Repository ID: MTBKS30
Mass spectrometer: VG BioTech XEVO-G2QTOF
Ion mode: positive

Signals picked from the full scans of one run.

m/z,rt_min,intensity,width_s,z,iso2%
179.067,1.88,1.5e2,8,-,-
478.228,1.88,1.2e2,3,-,-
151.034,1.88,1.7e2,4,-,-
405.101,1.88,1.6e2,7,-,-
136.062,1.88,1.6e2,3,-,-
135.044,1.88,1.3e2,4,-,-
212.093,1.89,4.6e2,4,-,-
339.073,1.89,2.6e2,5,-,-
154.050,1.89,2.2e2,2,-,-
130.051,1.89,2.1e2,4,-,-
145.052,1.89,2.1e2,5,-,-
186.074,1.89,2.0e2,8,-,-
158.008,1.89,1.9e2,5,-,-
142.122,1.90,2.6e2,5,-,-
230.159,1.90,2.3e2,2,-,-
227.090,1.90,2.1e2,6,-,-
143.034,1.90,2.0e2,7,-,-
335.075,1.90,1.5e2,7,-,-
339.065,1.90,1.4e2,6,-,-
168.066,1.90,1.2e2,5,-,-
152.056,1.91,4.4e2,4,-,-
188.129,1.91,1.7e2,9,-,-
159.964,1.91,1.6e2,8,-,-
130.008,1.91,1.2e2,6,-,-
182.987,1.91,3.4e2,6,-,-
154.991,1.91,1.3e2,7,-,-
158.000,1.94,3.1e2,12,-,-
305.164,1.94,2.4e2,4,-,-
322.139,1.94,2.0e2,4,-,-
184.983,1.94,1.3e2,3,-,-
139.038,1.95,5.2e2,5,-,-
202.950,1.95,2.9e2,6,-,-
305.171,1.95,1.8e2,5,-,-
128.952,1.96,3.2e2,5,-,-
178.084,1.96,2.0e2,4,-,-
208.051,1.96,1.2e2,4,-,-
148.061,1.96,1.2e2,3,-,-
346.112,1.96,5.2e2,5,-,-
146.060,1.96,5.1e2,6,-,-
474.106,1.96,3.9e2,6,-,-
